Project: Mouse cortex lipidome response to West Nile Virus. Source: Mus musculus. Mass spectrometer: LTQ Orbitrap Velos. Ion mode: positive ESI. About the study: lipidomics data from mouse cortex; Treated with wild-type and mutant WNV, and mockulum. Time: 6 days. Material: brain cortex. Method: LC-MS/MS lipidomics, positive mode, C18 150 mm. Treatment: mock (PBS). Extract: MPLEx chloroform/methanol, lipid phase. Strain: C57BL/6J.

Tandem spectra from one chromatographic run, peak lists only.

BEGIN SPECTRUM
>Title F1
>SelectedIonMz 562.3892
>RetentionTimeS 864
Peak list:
(229.854 189)
(282.163 261)
(307.826 207)
(341.308 215)
(431.135 241)
(473.439 180)
(474.656 213)
(487.414 720)
(489.330 439)
(500.213 227)
(503.167 185)
(505.350 537)
(517.526 403)
(519.172 193)
(530.572 212)
(544.368 763)
(545.271 999)
(553.388 424)
END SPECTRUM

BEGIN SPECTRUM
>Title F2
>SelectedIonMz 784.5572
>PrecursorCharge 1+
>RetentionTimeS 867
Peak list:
(183.987 420)
(277.957 300)
(323.357 291)
(477.579 323)
(488.306 699)
(500.941 276)
(532.795 374)
(546.308 617)
(577.532 733)
(598.617 280)
(606.497 347)
(661.313 331)
(678.231 999)
(684.589 300)
(692.460 320)
(739.481 322)
(741.840 411)
(768.563 367)
END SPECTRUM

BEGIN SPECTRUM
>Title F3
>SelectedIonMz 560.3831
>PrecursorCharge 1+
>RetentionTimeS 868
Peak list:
(191.014 187)
(209.103 332)
(403.121 231)
(417.300 252)
(431.293 300)
(435.384 330)
(437.352 221)
(479.451 273)
(486.123 189)
(487.303 999)
(497.215 226)
(502.396 279)
(515.357 660)
(525.256 235)
(541.352 174)
(542.776 682)
(543.486 260)
(550.830 500)
END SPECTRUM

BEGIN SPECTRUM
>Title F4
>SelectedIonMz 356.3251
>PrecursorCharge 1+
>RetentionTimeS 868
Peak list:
(96.919 53)
(118.086 51)
(164.177 52)
(269.996 50)
(285.008 110)
(286.010 226)
(318.762 66)
(320.256 999)
(328.188 58)
(354.255 52)
END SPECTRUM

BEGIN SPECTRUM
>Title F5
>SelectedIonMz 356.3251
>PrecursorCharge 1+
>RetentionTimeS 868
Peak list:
(109.853 99)
(163.112 192)
(192.088 81)
(210.953 230)
(226.017 309)
(249.826 96)
(265.284 592)
(266.892 125)
(267.831 85)
(281.238 142)
(282.207 145)
(299.192 344)
(306.823 85)
(320.291 999)
(338.289 333)
(339.308 144)
(341.135 236)
(352.741 207)
END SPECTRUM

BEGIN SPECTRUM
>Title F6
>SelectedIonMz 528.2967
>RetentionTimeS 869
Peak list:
(101.955 846)
(115.108 764)
(181.017 999)
(182.003 650)
(209.017 189)
(212.057 387)
(213.043 254)
(247.961 194)
(262.280 163)
(281.291 199)
(338.959 229)
(350.316 269)
(396.237 205)
(427.850 181)
(450.159 543)
(497.079 261)
(510.108 633)
(526.214 167)
END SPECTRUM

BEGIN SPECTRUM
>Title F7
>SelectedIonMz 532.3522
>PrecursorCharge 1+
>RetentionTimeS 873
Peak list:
(319.109 43)
(375.171 999)
(431.233 813)
(487.296 284)
(532.353 52)
END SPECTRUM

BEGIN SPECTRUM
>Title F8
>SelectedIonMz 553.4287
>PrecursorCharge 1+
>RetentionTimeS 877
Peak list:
(170.100 92)
(216.029 919)
(255.757 33)
(274.003 39)
(280.177 353)
(287.102 31)
(335.130 49)
(428.250 30)
(479.373 35)
(480.163 39)
(493.249 31)
(495.378 999)
(497.189 51)
(509.215 57)
(512.104 42)
(535.480 151)
END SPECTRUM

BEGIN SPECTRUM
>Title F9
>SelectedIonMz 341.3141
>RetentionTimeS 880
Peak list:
(82.083 229)
(95.086 468)
(154.083 211)
(208.930 734)
(242.889 255)
(257.103 227)
(271.303 508)
(285.092 567)
(287.325 481)
(288.968 247)
(293.908 238)
(296.347 999)
(298.708 384)
(313.349 589)
(318.246 746)
(323.364 236)
(325.043 494)
(337.211 284)
END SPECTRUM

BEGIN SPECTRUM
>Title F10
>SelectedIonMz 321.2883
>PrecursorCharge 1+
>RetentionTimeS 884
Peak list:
(98.917 40)
(111.069 30)
(111.941 38)
(133.984 71)
(189.234 31)
(207.901 56)
(210.945 258)
(221.213 38)
(263.034 61)
(264.017 318)
(265.027 999)
(266.288 43)
(271.177 39)
(310.015 43)
END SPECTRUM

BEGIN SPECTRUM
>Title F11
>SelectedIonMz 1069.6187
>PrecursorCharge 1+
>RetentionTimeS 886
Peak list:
(270.148 127)
(284.345 149)
(430.651 210)
(475.406 188)
(577.566 170)
(671.234 207)
(683.512 307)
(716.506 134)
(777.109 474)
(797.547 490)
(851.854 142)
(860.599 133)
(867.280 126)
(1001.142 195)
(1010.008 999)
(1021.961 270)
(1053.640 292)
(1057.126 167)
END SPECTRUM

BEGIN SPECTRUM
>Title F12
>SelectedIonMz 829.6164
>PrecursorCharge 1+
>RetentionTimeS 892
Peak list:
(375.347 416)
(430.083 332)
(435.245 628)
(525.708 543)
(532.454 456)
(555.106 374)
(591.691 456)
(644.627 746)
(654.315 414)
(693.030 712)
(701.552 401)
(730.462 384)
(770.414 597)
(774.482 364)
(794.367 397)
(811.595 999)
(813.189 656)
(821.368 807)
END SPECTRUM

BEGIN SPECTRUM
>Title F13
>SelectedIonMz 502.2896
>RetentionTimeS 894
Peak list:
(180.972 382)
(200.255 227)
(221.964 222)
(269.221 204)
(284.812 243)
(319.266 217)
(347.132 198)
(350.765 247)
(361.207 999)
(392.929 232)
(398.354 251)
(404.048 311)
(417.147 581)
(437.036 290)
(443.289 439)
(446.441 573)
(484.373 402)
(496.044 438)
END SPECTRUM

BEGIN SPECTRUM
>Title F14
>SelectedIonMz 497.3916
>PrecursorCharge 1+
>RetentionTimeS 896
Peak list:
(124.167 73)
(137.037 83)
(152.102 95)
(156.124 179)
(165.064 78)
(184.161 160)
(202.137 88)
(215.982 115)
(218.050 999)
(243.231 87)
(279.282 72)
(280.296 351)
(296.122 612)
(307.804 79)
(369.241 80)
(441.143 134)
(480.409 154)
(484.101 67)
END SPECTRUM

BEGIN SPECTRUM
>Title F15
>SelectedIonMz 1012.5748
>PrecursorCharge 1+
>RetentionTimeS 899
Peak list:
(275.918 246)
(553.412 273)
(687.459 611)
(705.072 460)
(706.241 249)
(773.343 342)
(795.494 358)
(856.256 247)
(924.557 248)
(927.123 268)
(938.600 353)
(942.070 405)
(951.524 881)
(953.624 334)
(969.487 254)
(990.430 606)
(994.588 999)
(996.721 484)
END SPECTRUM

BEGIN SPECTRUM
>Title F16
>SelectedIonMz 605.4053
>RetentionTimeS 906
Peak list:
(149.167 125)
(247.247 138)
(248.847 116)
(263.298 167)
(265.256 999)
(267.315 569)
(280.269 140)
(294.323 137)
(321.236 167)
(402.443 136)
(418.396 109)
(487.417 121)
(545.128 116)
(547.404 661)
(552.373 136)
(569.440 202)
(570.457 229)
(587.464 553)
END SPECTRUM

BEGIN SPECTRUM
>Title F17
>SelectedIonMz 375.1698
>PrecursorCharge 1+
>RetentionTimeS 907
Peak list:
(263.046 507)
(319.109 999)
(375.171 542)
END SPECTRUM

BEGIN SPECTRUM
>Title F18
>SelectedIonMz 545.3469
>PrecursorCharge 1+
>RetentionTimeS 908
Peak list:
(92.996 39)
(104.107 563)
(105.110 124)
(113.089 37)
(124.937 137)
(125.000 55)
(147.168 41)
(167.979 326)
(184.073 999)
(185.077 345)
(185.990 136)
(186.077 240)
(273.918 41)
(339.328 40)
(413.492 44)
(485.203 191)
(495.078 39)
(503.214 108)
END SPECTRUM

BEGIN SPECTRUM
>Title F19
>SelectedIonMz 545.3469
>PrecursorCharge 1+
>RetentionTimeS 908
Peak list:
(167.822 162)
(184.004 98)
(184.916 65)
(185.980 40)
(208.119 35)
(454.070 45)
(459.345 38)
(485.156 999)
(486.356 53)
(528.501 298)
(529.504 86)
END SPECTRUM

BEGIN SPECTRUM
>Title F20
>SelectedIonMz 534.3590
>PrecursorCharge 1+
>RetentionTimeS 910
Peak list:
(375.171 175)
(376.174 746)
(377.177 958)
(431.233 48)
(432.237 446)
(433.240 999)
(488.304 55)
(489.302 428)
(534.359 86)
END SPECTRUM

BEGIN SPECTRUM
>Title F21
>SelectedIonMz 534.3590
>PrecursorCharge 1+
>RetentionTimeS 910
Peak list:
(432.238 99)
(433.192 189)
(488.390 230)
(489.264 999)
(489.945 39)
END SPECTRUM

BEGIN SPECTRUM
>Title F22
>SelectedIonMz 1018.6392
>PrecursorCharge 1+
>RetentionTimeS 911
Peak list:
(516.388 76)
(531.328 755)
(532.250 999)
(572.067 52)
(594.225 64)
(665.529 44)
(762.241 38)
(803.710 36)
(806.312 69)
(987.650 37)
(1001.418 52)
END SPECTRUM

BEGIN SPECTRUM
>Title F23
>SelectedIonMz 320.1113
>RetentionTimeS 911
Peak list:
(263.046 402)
(264.050 999)
(320.113 386)
END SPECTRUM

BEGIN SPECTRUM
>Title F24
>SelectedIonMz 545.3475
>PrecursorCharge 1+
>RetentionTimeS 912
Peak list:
(104.107 559)
(105.110 62)
(184.073 999)
(185.077 140)
(431.224 44)
(527.334 66)
(545.341 86)
END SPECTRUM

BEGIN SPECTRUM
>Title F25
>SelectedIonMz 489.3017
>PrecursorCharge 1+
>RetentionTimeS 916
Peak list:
(172.967 32)
(194.073 32)
(227.109 34)
(285.794 37)
(319.108 43)
(320.112 174)
(321.114 191)
(343.146 41)
(374.147 46)
(375.173 90)
(376.174 668)
(377.177 999)
(392.822 32)
(422.860 31)
(431.221 39)
(433.241 144)
(487.290 41)
END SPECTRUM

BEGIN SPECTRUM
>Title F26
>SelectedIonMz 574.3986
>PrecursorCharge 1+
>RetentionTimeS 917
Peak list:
(389.352 999)
(469.381 41)
(487.307 212)
(529.356 119)
(555.513 38)
(556.313 251)
END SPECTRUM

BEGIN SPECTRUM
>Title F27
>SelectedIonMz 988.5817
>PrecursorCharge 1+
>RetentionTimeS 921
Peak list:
(374.197 302)
(400.171 287)
(498.975 398)
(503.155 466)
(566.572 318)
(631.763 819)
(642.172 377)
(656.893 511)
(676.709 551)
(677.674 426)
(785.609 980)
(809.609 765)
(842.955 377)
(859.060 263)
(903.665 344)
(938.771 505)
(944.207 999)
(971.098 548)
END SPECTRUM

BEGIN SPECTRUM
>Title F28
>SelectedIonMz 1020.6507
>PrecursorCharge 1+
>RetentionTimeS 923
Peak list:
(250.202 358)
(293.131 390)
(333.921 375)
(337.419 345)
(414.363 282)
(531.326 797)
(532.339 926)
(533.333 421)
(534.505 999)
(604.454 275)
(637.323 379)
(676.069 326)
(816.439 266)
(903.736 265)
(947.780 329)
(985.615 269)
(1002.541 627)
(1011.677 292)
END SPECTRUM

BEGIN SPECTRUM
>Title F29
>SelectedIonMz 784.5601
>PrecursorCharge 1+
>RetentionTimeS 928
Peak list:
(281.164 189)
(404.194 157)
(430.257 159)
(466.247 268)
(523.412 237)
(530.447 316)
(548.500 236)
(601.649 373)
(613.627 305)
(686.614 189)
(697.566 284)
(722.173 208)
(723.125 194)
(724.274 169)
(725.475 684)
(728.450 999)
(766.425 933)
(767.791 246)
END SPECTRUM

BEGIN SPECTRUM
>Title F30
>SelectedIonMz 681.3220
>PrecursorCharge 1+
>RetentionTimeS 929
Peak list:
(116.968 506)
(194.115 125)
(195.036 999)
(220.130 53)
(224.125 38)
(375.159 36)
END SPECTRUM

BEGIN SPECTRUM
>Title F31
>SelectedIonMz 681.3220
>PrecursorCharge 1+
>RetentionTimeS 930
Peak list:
(195.004 999)
(212.134 64)
(278.268 138)
(280.081 68)
(282.215 204)
(294.253 260)
(352.246 160)
(383.360 66)
(384.238 140)
(487.266 87)
(505.399 86)
(570.432 70)
(581.454 72)
(605.562 142)
(620.245 64)
(623.510 130)
(663.495 108)
(664.520 78)
END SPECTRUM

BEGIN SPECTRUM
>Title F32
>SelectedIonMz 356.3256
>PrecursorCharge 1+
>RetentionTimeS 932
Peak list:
(156.079 58)
(170.129 86)
(185.927 61)
(227.143 196)
(228.131 40)
(237.981 33)
(249.270 65)
(265.089 49)
(298.271 58)
(303.173 37)
(311.309 69)
(313.318 251)
(314.283 49)
(320.217 999)
(320.878 50)
(326.228 86)
(338.194 228)
(339.322 352)
END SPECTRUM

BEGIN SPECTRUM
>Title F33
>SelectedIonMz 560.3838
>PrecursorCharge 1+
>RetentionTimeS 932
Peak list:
(261.116 77)
(264.194 111)
(315.203 55)
(320.349 73)
(352.293 61)
(437.212 54)
(469.316 88)
(487.206 124)
(497.364 999)
(499.204 65)
(502.310 724)
(515.432 315)
(525.314 134)
(528.500 68)
(531.197 61)
(541.702 79)
(542.563 233)
(543.419 512)
END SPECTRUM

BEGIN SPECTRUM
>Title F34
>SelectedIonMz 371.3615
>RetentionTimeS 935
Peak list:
(129.039 43)
(147.026 31)
(259.144 169)
(315.157 39)
(325.213 34)
(326.243 215)
(329.036 97)
(353.293 156)
(355.016 999)
END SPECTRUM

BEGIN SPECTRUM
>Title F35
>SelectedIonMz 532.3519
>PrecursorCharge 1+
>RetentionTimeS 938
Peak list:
(319.109 41)
(375.171 999)
(431.234 804)
(487.296 261)
(532.352 47)
END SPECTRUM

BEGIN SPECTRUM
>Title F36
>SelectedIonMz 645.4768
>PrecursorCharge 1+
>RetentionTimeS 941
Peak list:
(246.123 78)
(249.983 113)
(260.064 54)
(316.161 147)
(317.229 84)
(318.227 263)
(332.197 166)
(333.301 54)
(334.242 259)
(350.192 274)
(417.066 57)
(418.271 62)
(459.313 99)
(474.397 157)
(489.314 535)
(545.393 999)
(627.395 120)
(628.453 171)
END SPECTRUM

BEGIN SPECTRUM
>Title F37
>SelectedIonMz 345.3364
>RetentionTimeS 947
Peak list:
(110.094 498)
(113.977 510)
(123.966 566)
(128.952 704)
(170.188 510)
(216.206 516)
(259.976 510)
(327.229 999)
(327.283 559)
(328.263 876)
END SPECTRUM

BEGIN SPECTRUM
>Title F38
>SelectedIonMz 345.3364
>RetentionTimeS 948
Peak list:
(117.957 258)
(173.026 208)
(178.950 261)
(205.067 303)
(221.268 306)
(229.912 100)
(278.297 124)
(285.116 197)
(286.890 317)
(291.087 331)
(300.189 245)
(315.284 118)
(317.174 216)
(317.827 92)
(327.155 999)
(329.310 249)
(342.290 207)
END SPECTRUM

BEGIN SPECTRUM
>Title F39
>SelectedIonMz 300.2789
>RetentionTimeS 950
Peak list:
(181.224 32)
(247.250 135)
(263.230 77)
(264.244 50)
(265.176 454)
(280.301 62)
(282.220 999)
(283.209 983)
END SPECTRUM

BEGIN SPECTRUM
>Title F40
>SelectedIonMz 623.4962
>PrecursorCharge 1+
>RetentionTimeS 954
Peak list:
(212.236 100)
(282.862 94)
(293.108 115)
(294.178 395)
(496.462 217)
(500.131 154)
(503.565 92)
(505.360 173)
(531.262 137)
(538.011 133)
(560.471 112)
(563.514 96)
(567.145 204)
(578.666 108)
(580.294 148)
(587.448 288)
(605.457 999)
(606.364 220)
END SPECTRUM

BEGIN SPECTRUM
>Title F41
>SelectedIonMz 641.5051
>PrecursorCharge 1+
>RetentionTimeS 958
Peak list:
(193.135 37)
(209.996 81)
(292.174 269)
(294.240 37)
(298.220 66)
(308.147 47)
(310.143 60)
(379.146 130)
(435.185 82)
(511.057 34)
(529.235 52)
(555.967 36)
(567.151 145)
(583.195 32)
(585.195 999)
(586.094 32)
(623.307 355)
(624.432 67)
END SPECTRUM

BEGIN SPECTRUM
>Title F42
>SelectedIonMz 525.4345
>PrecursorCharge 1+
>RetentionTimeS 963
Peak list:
(120.966 38)
(170.117 195)
(188.128 42)
(195.002 37)
(280.262 35)
(362.276 43)
(384.258 62)
(402.268 32)
(464.224 163)
(481.231 92)
(482.235 999)
END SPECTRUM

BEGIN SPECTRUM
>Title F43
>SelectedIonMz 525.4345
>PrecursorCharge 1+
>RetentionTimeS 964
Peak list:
(152.086 30)
(170.037 350)
(188.019 999)
(280.180 270)
(340.221 41)
(463.180 56)
(464.162 444)
(467.301 956)
(481.213 34)
(482.218 463)
(507.232 170)
END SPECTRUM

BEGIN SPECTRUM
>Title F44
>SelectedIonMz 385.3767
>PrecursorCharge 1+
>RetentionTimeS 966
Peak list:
(168.914 72)
(199.146 52)
(205.175 58)
(207.115 51)
(241.163 144)
(259.191 62)
(272.288 60)
(278.311 59)
(301.337 47)
(303.216 87)
(322.210 66)
(336.692 52)
(339.291 120)
(343.163 74)
(349.379 84)
(357.209 66)
(367.239 999)
(367.951 61)
END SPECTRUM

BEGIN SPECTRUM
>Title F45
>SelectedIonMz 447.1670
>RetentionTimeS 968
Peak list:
(99.134 50)
(141.071 78)
(215.164 84)
(223.043 114)
(241.060 51)
(258.981 199)
(271.116 123)
(279.152 202)
(289.192 179)
(307.123 72)
(335.044 703)
(335.719 60)
(362.139 51)
(391.067 999)
(402.218 115)
(429.118 188)
(430.380 157)
(431.171 54)
END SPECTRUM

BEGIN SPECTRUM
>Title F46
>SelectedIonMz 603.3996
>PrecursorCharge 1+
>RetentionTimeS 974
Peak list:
(149.004 94)
(247.102 96)
(265.270 343)
(308.116 103)
(325.258 137)
(393.269 86)
(439.358 116)
(503.405 99)
(505.313 114)
(517.978 252)
(529.525 150)
(540.326 220)
(544.236 120)
(545.409 288)
(558.286 116)
(575.390 107)
(585.493 999)
(586.340 300)
END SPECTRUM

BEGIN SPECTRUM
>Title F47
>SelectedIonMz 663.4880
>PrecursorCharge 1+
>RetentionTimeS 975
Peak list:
(194.039 195)
(220.019 203)
(249.996 200)
(266.189 205)
(318.166 239)
(320.190 665)
(334.202 578)
(336.264 225)
(337.258 157)
(350.219 387)
(351.291 124)
(366.136 812)
(491.409 290)
(492.353 194)
(551.374 177)
(563.403 159)
(607.471 999)
(645.466 278)
END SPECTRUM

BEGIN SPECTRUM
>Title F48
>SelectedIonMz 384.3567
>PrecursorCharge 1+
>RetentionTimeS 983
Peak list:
(154.059 105)
(174.024 126)
(253.151 107)
(266.291 200)
(298.964 238)
(311.317 125)
(312.284 144)
(322.314 94)
(323.324 181)
(324.314 148)
(328.054 105)
(337.281 150)
(338.361 213)
(339.311 367)
(342.352 290)
(343.087 158)
(366.282 999)
(367.224 350)
END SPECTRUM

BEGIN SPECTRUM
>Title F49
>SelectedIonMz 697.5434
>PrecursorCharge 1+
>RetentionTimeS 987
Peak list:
(259.126 92)
(276.268 89)
(277.166 120)
(278.262 82)
(282.032 236)
(292.168 92)
(294.118 224)
(310.144 103)
(323.267 103)
(352.293 79)
(449.419 66)
(577.544 113)
(597.512 113)
(599.496 999)
(621.460 166)
(639.477 773)
(679.369 105)
(680.350 96)
END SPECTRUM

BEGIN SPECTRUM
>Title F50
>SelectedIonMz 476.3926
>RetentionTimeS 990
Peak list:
(413.294 999)
(431.302 708)
(459.314 77)
END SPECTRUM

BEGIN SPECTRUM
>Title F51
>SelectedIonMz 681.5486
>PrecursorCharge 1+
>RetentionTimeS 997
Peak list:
(212.142 150)
(224.112 88)
(259.151 149)
(276.253 201)
(277.295 139)
(278.189 160)
(282.173 403)
(294.208 999)
(296.169 90)
(328.173 119)
(352.400 352)
(353.341 248)
(386.369 117)
(487.488 90)
(519.406 381)
(525.457 96)
(605.494 309)
(623.625 482)
END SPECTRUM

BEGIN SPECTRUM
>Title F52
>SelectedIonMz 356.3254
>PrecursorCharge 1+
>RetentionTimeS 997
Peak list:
(144.837 156)
(245.107 162)
(256.170 258)
(263.245 259)
(267.100 585)
(268.003 999)
(269.074 563)
(279.308 199)
(284.132 144)
(286.138 189)
(287.104 266)
(300.273 228)
(311.307 284)
(320.214 474)
(324.283 304)
(325.021 263)
(338.306 947)
(341.068 388)
END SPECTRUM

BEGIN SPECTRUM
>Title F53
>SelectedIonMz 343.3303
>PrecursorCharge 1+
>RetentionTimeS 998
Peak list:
(128.855 35)
(211.845 32)
(213.224 248)
(214.218 319)
(240.204 92)
(241.248 57)
(243.088 42)
(270.307 69)
(284.226 121)
(299.211 39)
(312.203 82)
(313.131 78)
(314.360 55)
(315.374 999)
(325.286 395)
(327.018 53)
END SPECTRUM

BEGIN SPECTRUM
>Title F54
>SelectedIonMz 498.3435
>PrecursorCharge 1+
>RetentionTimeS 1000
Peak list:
(104.107 58)
(184.073 999)
(185.077 400)
(186.077 302)
END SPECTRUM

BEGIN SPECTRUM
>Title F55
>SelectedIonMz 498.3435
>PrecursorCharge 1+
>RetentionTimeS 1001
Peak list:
(184.017 738)
(184.993 349)
(186.000 275)
(478.317 42)
(480.351 999)
END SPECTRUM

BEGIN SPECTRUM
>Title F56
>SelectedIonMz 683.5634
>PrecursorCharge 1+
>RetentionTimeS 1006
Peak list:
(181.129 150)
(198.061 512)
(210.120 186)
(228.022 260)
(256.174 247)
(269.285 206)
(277.322 176)
(280.328 598)
(282.147 235)
(294.242 806)
(296.295 523)
(354.389 190)
(370.277 188)
(386.391 293)
(589.774 248)
(607.547 682)
(625.520 999)
(665.275 178)
END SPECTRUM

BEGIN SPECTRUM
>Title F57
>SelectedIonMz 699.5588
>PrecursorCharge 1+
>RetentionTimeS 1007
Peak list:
(172.074 70)
(201.990 47)
(256.166 106)
(280.203 81)
(292.111 196)
(293.099 60)
(294.171 63)
(296.191 164)
(310.193 147)
(328.157 66)
(354.235 80)
(362.232 110)
(388.304 49)
(402.223 51)
(601.578 72)
(623.409 123)
(641.457 999)
(654.337 190)
END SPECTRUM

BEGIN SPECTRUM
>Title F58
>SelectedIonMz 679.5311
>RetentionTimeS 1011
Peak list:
(180.098 57)
(184.073 61)
(194.115 999)
(206.115 59)
(220.130 400)
(223.117 72)
(224.126 59)
(236.105 47)
(252.120 42)
(261.221 51)
(266.137 50)
(282.130 106)
(292.226 45)
(318.239 67)
(320.254 78)
(334.236 52)
(350.231 39)
(382.218 61)
END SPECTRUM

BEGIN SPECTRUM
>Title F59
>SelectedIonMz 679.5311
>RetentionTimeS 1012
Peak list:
(184.074 279)
(194.079 501)
(259.069 306)
(285.223 428)
(292.193 335)
(294.140 554)
(320.319 284)
(382.151 349)
(383.124 297)
(492.439 254)
(579.398 306)
(585.614 254)
(620.716 276)
(621.517 999)
(623.250 769)
(632.622 307)
(661.370 884)
(662.542 889)
END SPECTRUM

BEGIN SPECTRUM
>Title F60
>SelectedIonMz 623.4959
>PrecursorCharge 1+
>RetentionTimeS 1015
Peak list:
(225.156 76)
(282.839 85)
(313.134 69)
(317.302 74)
(339.051 118)
(346.087 84)
(355.402 67)
(450.444 75)
(465.296 96)
(473.274 95)
(487.409 202)
(520.209 108)
(563.339 98)
(564.944 89)
(578.519 135)
(587.367 160)
(605.542 999)
(608.297 144)
END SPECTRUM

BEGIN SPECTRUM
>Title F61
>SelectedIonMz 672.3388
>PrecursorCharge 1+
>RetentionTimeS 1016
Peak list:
(234.010 476)
(248.265 322)
(425.295 296)
(431.086 403)
(432.324 265)
(443.101 427)
(500.516 663)
(518.433 583)
(526.349 284)
(551.130 277)
(569.038 379)
(574.572 571)
(579.112 251)
(590.375 365)
(598.664 276)
(612.115 583)
(616.231 869)
(654.388 999)
END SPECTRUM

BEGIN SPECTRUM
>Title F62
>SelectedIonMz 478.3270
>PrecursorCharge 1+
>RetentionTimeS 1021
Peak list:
(337.235 72)
(415.464 36)
(419.207 999)
(420.215 392)
(433.141 352)
(443.268 37)
(460.236 355)
(461.206 90)
END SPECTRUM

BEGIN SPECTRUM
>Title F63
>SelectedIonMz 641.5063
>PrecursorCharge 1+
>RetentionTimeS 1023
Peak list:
(269.171 414)
(285.088 241)
(311.219 385)
(319.172 332)
(328.950 354)
(346.204 266)
(365.340 324)
(416.115 259)
(456.326 307)
(519.275 598)
(538.212 672)
(554.204 425)
(582.154 349)
(597.330 401)
(608.638 268)
(610.787 253)
(623.560 999)
(624.374 274)
END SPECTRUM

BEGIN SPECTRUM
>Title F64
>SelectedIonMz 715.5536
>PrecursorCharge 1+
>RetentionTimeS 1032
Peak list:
(209.119 75)
(226.121 46)
(230.088 102)
(256.128 69)
(280.282 56)
(308.178 47)
(354.216 36)
(362.232 48)
(378.252 137)
(418.297 35)
(515.451 42)
(617.571 44)
(622.506 42)
(639.449 103)
(656.893 122)
(657.515 999)
(697.407 138)
(698.455 73)
END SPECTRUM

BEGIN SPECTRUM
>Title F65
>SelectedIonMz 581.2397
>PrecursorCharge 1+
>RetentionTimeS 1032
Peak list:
(184.073 455)
(239.046 48)
(337.023 152)
(393.085 245)
(469.117 235)
(525.180 999)
(581.242 548)
END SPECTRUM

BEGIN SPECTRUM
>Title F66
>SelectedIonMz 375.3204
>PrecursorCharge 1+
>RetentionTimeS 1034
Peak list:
(93.096 93)
(97.057 53)
(107.059 246)
(109.050 85)
(111.052 123)
(117.028 54)
(125.036 253)
(135.004 500)
(142.056 149)
(153.008 186)
(155.050 232)
(170.067 197)
(171.066 65)
(172.079 638)
(173.092 62)
(188.074 999)
(216.074 166)
(217.111 141)
END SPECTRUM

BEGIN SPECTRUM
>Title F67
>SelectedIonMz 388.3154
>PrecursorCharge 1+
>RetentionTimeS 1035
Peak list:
(280.316 99)
(325.268 50)
(343.237 999)
(371.324 115)
END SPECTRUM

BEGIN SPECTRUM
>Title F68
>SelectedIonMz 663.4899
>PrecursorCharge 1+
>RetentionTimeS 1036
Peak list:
(194.129 97)
(220.069 90)
(236.179 114)
(250.139 106)
(266.080 160)
(296.119 87)
(318.194 162)
(320.207 149)
(334.238 182)
(350.162 96)
(366.160 999)
(367.164 87)
(368.303 151)
(551.467 64)
(605.611 82)
(607.347 336)
(645.512 128)
(663.499 735)
END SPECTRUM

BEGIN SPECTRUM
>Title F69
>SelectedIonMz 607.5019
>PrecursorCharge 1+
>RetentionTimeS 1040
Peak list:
(165.157 101)
(184.058 113)
(264.277 94)
(293.280 70)
(314.880 68)
(317.172 77)
(328.289 92)
(339.172 167)
(404.439 139)
(489.421 73)
(503.411 107)
(544.615 74)
(547.271 77)
(551.331 163)
(562.338 85)
(572.462 216)
(589.535 999)
(590.591 285)
END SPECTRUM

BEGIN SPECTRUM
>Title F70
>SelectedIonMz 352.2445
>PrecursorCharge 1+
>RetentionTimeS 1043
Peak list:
(101.088 127)
(140.187 121)
(150.019 138)
(165.188 657)
(178.902 161)
(193.062 743)
(194.191 927)
(210.206 753)
(211.090 112)
(224.251 131)
(238.113 132)
(241.223 120)
(247.186 132)
(306.247 999)
(310.347 115)
(334.355 995)
(335.375 819)
(350.327 140)
END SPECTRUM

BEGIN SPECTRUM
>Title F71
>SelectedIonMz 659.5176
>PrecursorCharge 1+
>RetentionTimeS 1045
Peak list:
(262.285 155)
(334.287 248)
(336.233 256)
(364.124 214)
(380.260 408)
(458.465 188)
(471.494 152)
(474.434 228)
(488.398 293)
(541.553 152)
(556.239 217)
(574.150 254)
(579.397 199)
(627.408 275)
(630.621 267)
(636.563 160)
(641.377 999)
(642.530 459)
END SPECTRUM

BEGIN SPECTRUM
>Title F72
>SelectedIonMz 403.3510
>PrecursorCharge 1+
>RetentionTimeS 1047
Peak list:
(262.766 98)
(268.203 75)
(269.206 65)
(283.334 221)
(284.300 999)
(300.230 101)
(302.272 86)
(318.290 69)
(319.123 128)
(329.193 679)
(331.213 79)
(340.320 211)
(345.227 113)
(357.041 94)
(358.314 362)
(361.339 149)
(385.277 503)
(386.102 337)
END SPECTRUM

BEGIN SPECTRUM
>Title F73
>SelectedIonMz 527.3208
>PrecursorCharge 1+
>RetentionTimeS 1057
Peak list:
(135.072 37)
(191.093 601)
(386.311 92)
(398.140 594)
(454.153 575)
(469.408 60)
(509.506 218)
(510.304 999)
END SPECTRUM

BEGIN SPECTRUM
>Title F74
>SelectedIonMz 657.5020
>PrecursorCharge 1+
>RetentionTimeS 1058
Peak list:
(209.202 553)
(263.154 999)
(295.716 459)
(378.422 772)
(417.299 918)
(467.404 780)
(478.348 461)
(499.076 456)
(512.756 946)
(513.502 828)
(518.317 700)
(555.488 554)
(567.511 572)
(587.197 513)
(612.320 773)
(625.451 495)
(639.485 866)
(640.545 473)
END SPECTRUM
